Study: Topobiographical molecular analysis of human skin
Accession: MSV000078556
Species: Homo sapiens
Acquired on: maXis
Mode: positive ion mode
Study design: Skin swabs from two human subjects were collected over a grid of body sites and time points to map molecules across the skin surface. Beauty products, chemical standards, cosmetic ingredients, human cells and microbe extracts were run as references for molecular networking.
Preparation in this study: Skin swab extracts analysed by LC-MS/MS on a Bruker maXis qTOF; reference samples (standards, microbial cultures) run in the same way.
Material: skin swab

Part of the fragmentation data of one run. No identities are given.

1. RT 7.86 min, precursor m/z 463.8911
115.111[0.288]
173.152[0.694]
214.154[0.375]
231.195[0.381]
243.176[0.300]
452.850[0.288]
453.355[0.300]
455.327[1.000]
455.829[0.678]
456.335[0.281]

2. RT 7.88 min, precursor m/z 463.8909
115.112[0.197]
173.155[0.661]
214.156[0.318]
231.197[0.215]
233.177[0.175]
243.177[0.374]
452.851[0.292]
453.352[0.208]
455.327[1.000]
455.830[0.493]

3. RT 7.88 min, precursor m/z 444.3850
115.111[0.521]
117.091[0.743]
173.153[1.000]
175.133[0.655]
176.133[0.207]
233.175[0.940]
291.215[0.320]
292.216[0.207]
349.261[0.288]
425.312[0.254]

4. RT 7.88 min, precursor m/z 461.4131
115.112[0.453]
173.153[0.646]
185.135[0.210]
214.155[0.362]
231.195[0.243]
452.851[0.539]
453.353[0.366]
455.326[1.000]
455.828[0.622]
456.330[0.181]

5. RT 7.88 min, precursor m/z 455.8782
115.112[0.334]
173.153[0.714]
175.134[0.257]
185.133[0.323]
214.153[1.000]
231.194[0.550]
233.174[0.420]
243.174[0.364]
272.193[0.242]
369.259[0.279]

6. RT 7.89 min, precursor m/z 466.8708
115.110[0.409]
173.154[0.365]
185.132[0.516]
301.219[0.597]
455.328[0.522]
455.831[0.624]
463.838[0.871]
464.343[1.000]
464.840[0.441]
465.347[0.409]

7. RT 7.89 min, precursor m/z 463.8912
115.111[0.285]
173.154[0.557]
214.156[0.411]
231.194[0.345]
243.177[0.297]
452.850[0.269]
453.349[0.208]
455.328[1.000]
455.829[0.526]
456.331[0.195]

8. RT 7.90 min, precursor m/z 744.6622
115.108[0.312]
117.090[0.376]
173.152[1.000]
175.136[0.323]
177.112[0.306]
185.133[0.495]
231.192[0.430]
233.177[0.425]
269.715[0.382]
727.560[0.436]

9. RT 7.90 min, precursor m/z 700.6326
133.086[0.141]
177.113[0.128]
265.162[0.089]
313.309[0.150]
353.213[0.079]
357.335[0.152]
459.278[0.090]
683.530[1.000]
684.535[0.339]
685.537[0.079]

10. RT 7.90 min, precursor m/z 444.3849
108.086[0.179]
115.111[0.489]
117.091[0.580]
173.153[0.541]
175.131[1.000]
176.136[0.222]
233.174[0.567]
291.215[0.446]
349.261[0.182]
407.304[0.205]

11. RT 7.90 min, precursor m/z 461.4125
115.112[0.395]
173.153[0.598]
185.134[0.421]
214.154[0.366]
243.175[0.364]
452.850[0.858]
453.352[0.596]
453.850[0.234]
455.331[1.000]
455.829[0.756]

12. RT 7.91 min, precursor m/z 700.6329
133.087[0.239]
177.110[0.190]
184.076[0.132]
221.141[0.166]
337.098[0.109]
357.337[0.160]
459.279[0.101]
683.531[1.000]
684.534[0.447]
685.538[0.105]

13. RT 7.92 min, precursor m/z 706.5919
126.005[0.044]
184.075[0.087]
295.227[0.045]
365.135[1.000]
366.139[0.199]
367.148[0.044]
702.554[0.045]
703.355[0.049]
703.571[0.051]
704.574[0.052]

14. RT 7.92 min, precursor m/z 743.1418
115.111[0.325]
173.154[1.000]
174.159[0.208]
231.196[0.787]
232.196[0.208]
243.176[0.203]
298.738[0.356]
307.747[0.198]
330.243[0.239]
347.280[0.218]

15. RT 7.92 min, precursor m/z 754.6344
115.077[0.086]
115.111[0.162]
117.091[0.137]
173.151[0.188]
231.199[0.094]
677.476[0.084]
751.572[1.000]
752.077[0.996]
752.578[0.573]
753.082[0.242]

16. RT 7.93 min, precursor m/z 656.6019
133.085[0.158]
177.113[0.258]
221.139[0.087]
309.189[0.117]
313.311[0.159]
357.337[0.096]
415.252[0.182]
639.503[1.000]
640.508[0.456]
641.514[0.075]

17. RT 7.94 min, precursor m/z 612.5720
133.085[0.136]
177.111[0.257]
313.309[0.259]
314.315[0.089]
357.338[0.109]
371.225[0.171]
372.237[0.098]
595.477[1.000]
596.484[0.539]
597.479[0.107]

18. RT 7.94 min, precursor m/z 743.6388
115.110[0.253]
173.153[0.801]
174.155[0.344]
175.133[0.666]
231.193[1.000]
269.716[0.408]
289.235[0.322]
298.739[0.263]
347.278[0.322]
356.779[0.339]

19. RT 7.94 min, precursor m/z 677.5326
163.074[0.043]
203.774[0.031]
337.103[0.702]
338.107[0.092]
339.112[0.049]
365.137[1.000]
366.138[0.293]
367.142[0.045]
377.323[0.030]
675.457[0.054]

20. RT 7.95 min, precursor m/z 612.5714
133.086[0.170]
177.112[0.166]
221.138[0.080]
265.163[0.078]
313.310[0.128]
357.336[0.114]
371.227[0.204]
595.479[1.000]
596.480[0.375]
597.484[0.080]

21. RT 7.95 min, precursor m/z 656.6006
117.093[0.178]
177.111[0.216]
265.162[0.211]
313.311[0.207]
337.104[0.178]
347.219[0.168]
417.260[0.144]
639.500[1.000]
640.513[0.361]
641.517[0.135]

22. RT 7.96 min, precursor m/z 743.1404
101.095[0.346]
115.111[0.662]
117.090[0.593]
173.153[1.000]
231.195[0.908]
233.174[0.893]
269.720[0.392]
289.236[0.408]
327.760[0.331]
465.357[0.362]

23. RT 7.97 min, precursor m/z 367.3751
105.069[0.028]
119.084[0.035]
123.118[0.035]
130.081[0.026]
145.103[0.039]
159.119[0.045]
160.118[0.025]
173.133[0.062]
340.106[0.026]
365.136[1.000]

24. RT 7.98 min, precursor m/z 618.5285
137.106[0.605]
150.972[0.711]
161.129[0.763]
171.116[1.000]
213.181[0.842]
219.155[0.605]
278.148[0.632]
337.099[0.763]
365.135[0.763]
616.528[0.632]

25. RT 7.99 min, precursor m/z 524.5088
133.085[0.108]
177.111[0.085]
221.137[0.042]
269.283[0.035]
283.175[0.163]
313.309[0.085]
357.335[0.045]
507.425[1.000]
508.428[0.372]
509.429[0.058]

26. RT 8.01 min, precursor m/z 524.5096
133.086[0.132]
177.112[0.087]
221.138[0.032]
283.175[0.198]
284.177[0.026]
313.307[0.081]
357.336[0.050]
507.425[1.000]
508.429[0.312]
509.432[0.057]

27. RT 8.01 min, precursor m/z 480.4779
133.085[0.164]
177.111[0.056]
239.149[0.214]
240.149[0.028]
269.285[0.020]
313.309[0.062]
357.339[0.024]
463.399[1.000]
464.402[0.213]
465.405[0.059]

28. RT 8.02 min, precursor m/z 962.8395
173.154[1.000]
174.152[0.544]
239.140[0.522]
319.147[0.544]
407.322[0.500]
510.164[0.565]
623.334[0.544]
945.705[0.587]
946.729[0.522]
960.648[0.609]

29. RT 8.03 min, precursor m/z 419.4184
97.100[0.147]
111.120[0.147]
127.149[0.169]
133.085[1.000]
151.099[0.214]
177.111[0.297]
178.118[0.150]
195.122[0.880]
225.255[0.199]
375.340[0.263]

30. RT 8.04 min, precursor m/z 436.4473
133.086[0.124]
177.112[0.066]
195.122[0.337]
196.126[0.027]
313.309[0.041]
419.374[1.000]
420.376[0.238]
421.379[0.040]

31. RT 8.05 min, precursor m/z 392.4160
127.147[0.044]
133.086[0.251]
151.097[1.000]
152.099[0.092]
155.179[0.043]
169.195[0.045]
225.256[0.074]
313.308[0.138]
375.347[0.914]
376.350[0.271]

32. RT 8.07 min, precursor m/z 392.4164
107.069[0.030]
133.086[0.226]
134.089[0.036]
151.096[1.000]
225.257[0.060]
269.280[0.034]
313.309[0.054]
375.347[0.726]
376.350[0.206]
377.350[0.036]

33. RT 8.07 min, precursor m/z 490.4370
115.111[0.409]
117.090[0.166]
173.154[0.796]
214.155[0.192]
231.194[0.216]
269.719[0.144]
481.871[1.000]
482.372[0.523]
484.349[0.524]
484.849[0.346]

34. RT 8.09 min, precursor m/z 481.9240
115.111[0.509]
117.091[0.311]
173.153[1.000]
214.154[0.341]
231.195[0.666]
233.174[0.487]
243.176[0.249]
269.721[0.383]
289.235[0.256]
298.741[0.232]

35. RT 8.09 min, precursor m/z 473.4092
115.111[0.442]
117.091[0.888]
173.153[0.917]
174.156[0.213]
175.133[0.713]
231.156[0.195]
231.195[0.247]
233.174[1.000]
291.217[0.605]
349.261[0.354]

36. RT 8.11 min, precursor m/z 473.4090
115.111[0.477]
117.090[0.853]
173.152[0.641]
174.154[0.160]
175.132[1.000]
233.175[0.826]
234.179[0.127]
291.217[0.345]
349.260[0.205]
407.298[0.178]

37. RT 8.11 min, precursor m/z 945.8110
115.111[0.376]
173.153[1.000]
174.155[0.174]
175.132[0.119]
231.195[0.638]
232.200[0.086]
233.172[0.111]
289.237[0.198]
290.242[0.080]
347.278[0.203]

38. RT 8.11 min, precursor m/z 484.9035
115.111[0.452]
117.091[0.312]
173.153[1.000]
185.134[0.270]
214.155[0.556]
231.195[0.346]
233.175[0.492]
243.177[0.456]
481.874[0.290]
482.371[0.434]

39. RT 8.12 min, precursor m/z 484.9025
115.112[0.359]
173.153[1.000]
185.134[0.412]
214.154[0.746]
231.194[0.471]
233.174[0.407]
241.200[0.318]
243.176[0.476]
272.198[0.341]
347.278[0.318]

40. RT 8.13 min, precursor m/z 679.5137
163.085[0.052]
213.103[0.059]
223.173[0.042]
239.159[0.042]
337.103[0.522]
338.108[0.137]
365.137[1.000]
366.140[0.294]
366.210[0.050]
463.772[0.052]

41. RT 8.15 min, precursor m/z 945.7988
115.110[0.605]
117.092[0.160]
173.153[1.000]
174.157[0.262]
231.194[0.910]
233.176[0.250]
249.207[0.207]
289.234[0.371]
291.217[0.203]
347.277[0.199]

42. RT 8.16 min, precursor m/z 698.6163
133.084[0.043]
163.071[0.057]
215.147[0.063]
233.176[0.087]
311.293[1.000]
312.297[0.274]
313.294[0.057]
681.516[0.335]
682.519[0.103]
683.516[0.068]

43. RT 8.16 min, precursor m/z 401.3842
105.074[0.462]
109.069[0.577]
131.049[0.519]
133.101[0.712]
145.099[1.000]
147.118[0.866]
247.236[0.577]
365.326[0.538]
383.329[0.596]
399.314[0.673]

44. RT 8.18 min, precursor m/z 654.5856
109.103[0.046]
145.101[0.045]
311.294[1.000]
312.299[0.167]
337.104[0.366]
338.108[0.168]
637.489[0.202]
638.490[0.119]
639.513[0.047]
651.448[0.044]

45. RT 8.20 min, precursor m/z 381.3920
109.101[0.411]
117.069[0.748]
131.086[0.841]
133.101[0.533]
145.101[1.000]
157.097[0.523]
159.117[0.748]
187.150[0.570]
261.257[0.692]
269.225[0.430]

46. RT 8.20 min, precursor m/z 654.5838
133.085[0.073]
149.099[0.052]
311.293[1.000]
312.263[0.058]
312.297[0.206]
337.103[0.297]
338.110[0.199]
637.486[0.312]
638.492[0.073]
652.452[0.065]

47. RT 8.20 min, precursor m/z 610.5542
108.042[0.033]
177.108[0.042]
254.142[0.035]
311.294[1.000]
312.297[0.244]
313.294[0.074]
314.304[0.047]
343.897[0.035]
593.461[0.330]
594.467[0.157]

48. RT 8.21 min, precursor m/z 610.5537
133.089[0.038]
221.141[0.043]
311.294[1.000]
312.297[0.334]
313.308[0.031]
355.315[0.036]
443.358[0.032]
593.461[0.260]
593.573[0.028]
594.467[0.147]

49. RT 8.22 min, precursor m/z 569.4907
275.135[0.095]
311.294[1.000]
312.297[0.298]
549.434[0.117]
550.449[0.088]
560.912[0.088]
561.426[0.164]
561.916[0.100]
566.459[0.240]
567.464[0.281]

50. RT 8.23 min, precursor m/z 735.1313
115.111[0.311]
117.091[0.174]
173.152[0.687]
231.196[1.000]
233.172[0.191]
291.216[0.171]
347.282[0.160]
349.257[0.188]
407.302[0.142]
733.481[0.131]

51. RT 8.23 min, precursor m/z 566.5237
184.108[0.039]
215.149[0.041]
231.198[0.047]
264.270[0.056]
309.225[0.064]
311.294[1.000]
312.298[0.372]
549.434[0.271]
550.442[0.086]
563.443[0.044]

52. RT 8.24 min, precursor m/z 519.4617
173.155[0.541]
231.196[0.410]
269.717[0.162]
311.292[0.432]
505.406[0.248]
510.891[1.000]
511.398[0.585]
511.893[0.310]
513.368[0.417]
513.868[0.368]

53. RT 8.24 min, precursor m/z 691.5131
125.095[0.407]
227.128[0.796]
228.130[0.361]
397.222[0.792]
398.225[0.338]
415.231[1.000]
483.367[0.495]
653.458[0.754]
654.466[0.514]
691.512[0.213]

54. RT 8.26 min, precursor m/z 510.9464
115.112[0.603]
117.090[0.473]
173.153[0.783]
214.154[0.375]
231.197[1.000]
233.174[0.336]
269.719[0.574]
272.196[0.527]
289.236[0.343]
347.279[0.314]

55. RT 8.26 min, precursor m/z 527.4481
173.153[0.099]
227.135[0.085]
269.179[0.079]
491.368[0.079]
511.396[0.090]
524.360[0.924]
524.419[0.113]
524.863[1.000]
525.359[0.361]
525.868[0.425]

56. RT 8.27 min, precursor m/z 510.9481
115.112[0.523]
117.091[0.230]
173.153[1.000]
175.133[0.273]
214.154[0.218]
231.195[0.368]
233.174[0.303]
269.718[0.435]
289.236[0.287]
298.740[0.315]

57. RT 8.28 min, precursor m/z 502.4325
115.112[0.526]
117.090[0.422]
173.153[1.000]
174.138[0.191]
175.132[0.673]
231.196[0.278]
233.175[0.899]
289.235[0.196]
291.218[0.673]
349.256[0.272]

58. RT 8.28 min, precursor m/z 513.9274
115.112[0.627]
117.090[0.370]
173.153[1.000]
214.153[0.516]
231.195[0.474]
233.174[0.353]
243.175[0.430]
272.197[0.244]
510.887[0.679]
511.393[0.519]

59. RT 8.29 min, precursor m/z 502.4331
115.112[0.458]
117.091[0.646]
173.154[1.000]
175.133[0.565]
203.166[0.154]
231.193[0.173]
233.174[0.660]
291.216[0.340]
349.258[0.251]
407.302[0.135]

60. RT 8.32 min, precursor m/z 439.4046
95.083[0.540]
105.071[0.492]
107.089[0.460]
109.100[0.524]
123.082[0.476]
123.117[0.651]
133.101[1.000]
149.095[0.984]
170.104[0.444]
421.342[0.540]
